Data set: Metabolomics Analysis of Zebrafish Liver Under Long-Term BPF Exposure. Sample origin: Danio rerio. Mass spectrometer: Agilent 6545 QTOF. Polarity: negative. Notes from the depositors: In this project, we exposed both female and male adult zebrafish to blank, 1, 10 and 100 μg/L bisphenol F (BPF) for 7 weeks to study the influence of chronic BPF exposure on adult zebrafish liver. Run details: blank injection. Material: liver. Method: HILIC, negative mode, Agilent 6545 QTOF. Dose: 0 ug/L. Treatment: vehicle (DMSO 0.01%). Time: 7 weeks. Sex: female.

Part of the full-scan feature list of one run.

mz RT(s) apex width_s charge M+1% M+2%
216.053 224 6.3e2 25 - - -
154.052 225 6.6e2 23 - - -
228.994 226 7.4e2 22 - - -
152.003 227 1.7e4 18 1 4 -
226.997 227 1.9e3 26 - - -
372.971 228 4.9e2 16 - - -
408.078 229 5.7e2 15 - - -
129.020 230 2.6e3 24 - - -
173.010 230 2.3e3 20 - - -
344.029 230 1.3e3 15 - - -
112.989 230 9.6e2 23 - - -
190.036 230 5.8e2 23 - - -
191.021 231 1.9e3 27 - - -
153.999 231 7.0e2 20 - - -
99.010 232 1.9e3 20 - - -
88.989 232 5.5e2 70 - - -
347.026 232 5.3e2 13 - - -
365.037 232 4.7e2 14 - - -
111.010 233 8.3e2 22 - - -
356.099 233 8.3e2 12 - - -
164.073 234 4.1e3 13 1 9 -
338.037 234 1.2e3 11 - - -
170.998 234 9.1e2 127 - - -
189.005 235 6.1e2 21 - - -
269.067 235 5.9e2 17 - - -
85.030 235 4.9e2 47 - - -
147.031 238 5.9e2 42 - - -
254.016 238 5.2e2 22 - - -
149.047 241 1.5e3 28 - - -
178.073 243 1.5e4 9 1 6 -
169.099 243 1.3e3 14 - - -
116.073 244 6.1e3 11 1 7 -
162.078 245 1.6e3 11 - - -
134.084 245 4.8e2 11 - - -
384.153 248 1.0e3 7 - - -
130.088 249 1.0e4 10 1 7 -
267.074 249 9.5e3 9 1 12 -
135.032 249 6.6e3 10 - - -
160.099 251 1.7e3 11 - - -
158.119 251 1.7e3 10 - - -
202.109 251 1.1e3 12 - - -
264.110 251 8.8e2 10 - - -
470.189 251 4.7e2 7 - - -
144.104 253 7.3e2 10 - - -
204.089 253 6.0e2 10 - - -
393.072 253 4.8e2 7 - - -
320.093 258 1.4e3 14 - - -
537.665 261 7.2e2 7 2 51 -
317.019 264 2.7e3 28 - - -
140.987 264 4.3e2 36 - - -
256.087 266 4.3e2 27 - - -
315.004 267 6.1e2 18 - - -
298.957 269 7.1e3 24 - - -
376.934 269 1.2e3 23 - - -
300.955 270 9.3e2 22 - - -
299.957 273 8.9e2 23 - - -
91.005 274 2.0e3 20 - - -
79.958 274 1.9e3 26 - - -
124.993 275 1.3e5 24 1 2 2
128.036 275 8.3e3 6 1 6 -
196.074 275 6.2e2 6 - - -
315.040 276 3.9e3 5 - - -
144.032 276 8.7e2 6 - - -
137.988 277 7.7e2 6 - - -
189.042 278 1.9e4 6 1 7 -
148.045 278 1.2e3 8 - - -
179.057 279 3.2e3 6 - - -
146.047 279 2.5e3 7 - - -
203.083 280 1.6e3 9 - - -
151.027 280 7.8e2 7 - - -
306.102 280 4.6e2 9 - - -
187.073 281 2.7e3 5 - - -
159.078 281 1.9e3 5 - - -
333.043 281 6.8e2 4 - - -
215.057 281 5.5e2 7 - - -
102.057 281 5.4e2 7 - - -
202.120 283 1.7e3 9 - - -
157.124 285 4.4e2 31 - - -
78.920 286 1.0e4 8 - - -
142.918 286 1.0e3 7 - - -
330.862 286 9.5e2 8 - - -
80.918 287 1.2e4 8 - - -
252.885 287 5.6e3 8 - - -
254.883 287 5.4e3 8 - - -
270.947 287 4.3e3 9 1 8 105
140.920 287 1.2e3 7 - - -
332.860 287 1.0e3 8 - - -
256.881 287 4.4e2 5 - - -
253.884 288 7.3e2 7 - - -
255.882 288 5.4e2 8 - - -
146.083 291 1.4e3 9 - - -
170.998 291 8.4e2 54 - - -
366.105 292 9.1e2 9 - - -
320.047 292 8.6e2 6 - - -
767.357 292 7.1e2 7 - - -
216.099 292 4.3e2 5 - - -
172.959 293 4.2e3 10 - - -
336.899 293 1.0e3 10 - - -
155.003 293 6.9e2 7 - - -
152.997 294 9.5e2 7 - - -
